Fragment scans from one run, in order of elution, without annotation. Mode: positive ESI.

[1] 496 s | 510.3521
213.1347 6
232.8991 7
265.1560 6
287.1065 8
292.8607 6
300.8310 6
303.2298 6
343.2080 7
371.1747 8
373.7211 8
382.9785 8
417.7029 6
426.9236 9
449.3523 6
453.2521 7
463.3857 10
464.2081 6
464.7353 8
465.3958 6
475.0955 9
483.2716 9
499.3710 9
507.2015 8
507.2948 6
507.3692 7
507.4703 9
508.3869 15
510.3490 100

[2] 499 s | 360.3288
103.9739 4
108.0943 4
119.0860 5
122.0978 3
122.9785 4
141.0787 4
143.1771 3
145.0178 5
149.0282 5
149.1326 3
174.0159 4
226.9551 4
237.2260 5
267.2718 4
271.1027 4
277.2379 4
297.0655 5
311.8024 4
315.1935 4
331.2073 4
333.2083 4
341.2396 4
342.3058 3
345.2264 4
347.3953 3
357.9615 6
358.3266 4
360.3276 100

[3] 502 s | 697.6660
95.0850 5
100.9442 4
256.9268 4
274.8982 4
299.2600 5
300.7241 5
314.8511 5
321.3211 3
338.3506 3
358.3304 6
360.3284 100
361.3329 23
362.3355 9
363.8481 3
366.0785 4
375.9968 4
413.2760 4
523.4791 13
524.4868 13
525.4771 6
526.6677 4
631.4194 4
658.5778 3
694.5494 4

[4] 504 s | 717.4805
176.9985 12
195.0057 95
226.9551 13
247.0423 10
283.0266 12
295.1353 9
323.2348 13
332.3013 13
375.3184 9
389.3412 8
420.3574 12
440.3420 13
494.2729 9
522.6860 7
523.4739 21
523.6276 10
524.1011 8
524.4924 12
525.4676 11
526.4303 7
574.7961 9
585.2910 8
588.2394 8
687.2253 11
708.7366 7
713.9882 11
714.4559 12
717.4788 100

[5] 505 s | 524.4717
95.0869 24
125.1361 54
136.0640 43
139.1131 41
192.1373 33
251.0220 28
251.9366 29
253.8787 21
291.9628 23
298.0776 37
357.3161 44
358.3153 21
409.2064 25
419.0495 23
437.2839 20
457.3729 21
472.6666 32
476.2189 21
504.4505 23
507.3359 40
509.4031 21
510.4631 21
518.4612 20
520.2743 35
520.5964 26
521.3494 32
522.2905 33
522.5947 100

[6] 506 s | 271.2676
96.0942 6
99.1221 8
100.0757 14
103.0771 7
111.0379 7
115.0812 9
117.0955 9
129.0937 7
132.1121 7
149.1350 9
165.1664 8
173.1564 8
173.9476 7
181.2065 7
187.1662 6
189.1584 7
191.1874 7
191.9995 7
198.1550 7
201.1883 6
205.2018 9
211.9198 8
243.2357 100
244.2447 10
245.2409 17
261.2469 14
269.1349 7
269.2628 7

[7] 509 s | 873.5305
113.0252 10
283.1571 11
300.2690 10
363.0860 12
365.1953 13
391.1839 9
391.3609 9
402.8504 10
441.2147 11
449.3270 12
469.2477 10
470.2396 9
483.3941 9
497.2953 10
498.2827 9
503.4906 12
510.1980 10
535.4630 9
660.3175 11
711.4792 24
712.4681 14
712.5095 13
713.4993 9
739.4376 9
753.4734 10
817.8036 10
870.4624 11
873.5316 100

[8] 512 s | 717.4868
95.0889 8
195.0067 100
257.0384 8
283.0278 6
311.2232 9
332.1961 7
381.3018 7
385.2343 9
401.1994 6
403.2337 6
439.3742 7
453.3877 6
459.3615 8
474.3068 11
475.2611 7
476.2493 13
523.4759 32
524.4884 21
525.4809 9
545.4588 18
546.4481 7
547.4446 7
563.4644 8
621.1512 7
644.9094 7
645.5763 7
715.4876 6
717.4793 80

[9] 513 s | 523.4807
98.0734 9
201.1310 10
207.2124 10
229.9914 7
342.0778 12
360.3323 9
381.7806 9
393.2321 12
413.2881 12
461.2262 12
500.1891 9
505.4382 7
517.5333 5
519.4716 12
520.5238 11
521.3727 12
523.4760 100

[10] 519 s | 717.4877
195.0059 100
197.0172 7
207.2153 9
210.9741 9
244.1685 9
266.8623 9
283.0132 8
290.2831 8
299.2664 10
303.3163 9
306.2016 7
360.3210 8
381.2989 9
401.2034 9
403.2217 10
413.2719 8
423.4663 11
439.3834 12
451.1882 10
495.2019 8
497.2444 8
523.4794 68
524.4871 25
545.4554 13
546.4771 10
643.4556 9
687.4705 8
715.0940 8

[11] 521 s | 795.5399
191.1929 16
242.9331 15
252.9510 10
295.2652 12
302.9666 11
304.9743 11
341.2579 13
381.3067 12
409.2990 15
416.2774 11
506.4000 11
521.4590 11
523.4751 15
525.0349 17
537.2456 14
537.4655 20
539.5161 12
540.5190 12
604.2900 15
739.4641 11
741.4626 12
753.4359 19
754.4025 12
791.4468 10
793.2103 10
793.5275 30
794.0395 16
795.5305 100

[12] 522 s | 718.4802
95.0850 15
97.1009 11
134.9181 13
195.0064 100
198.9762 16
219.0344 13
219.0815 9
305.8328 12
362.0029 12
381.2989 25
381.3494 10
382.3015 11
454.4173 17
475.2732 15
476.2797 11
523.4822 46
524.4798 10
525.4857 10
526.4942 13
545.4733 11
551.5164 11
555.4545 9
563.4611 15
599.5228 11
643.5212 11
665.1630 11
682.4993 13
718.4836 57

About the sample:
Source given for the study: Homo sapiens
Instrument: maXis
Study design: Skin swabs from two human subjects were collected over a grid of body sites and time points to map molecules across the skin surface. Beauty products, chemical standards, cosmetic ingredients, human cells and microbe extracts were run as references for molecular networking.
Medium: BHI
Title: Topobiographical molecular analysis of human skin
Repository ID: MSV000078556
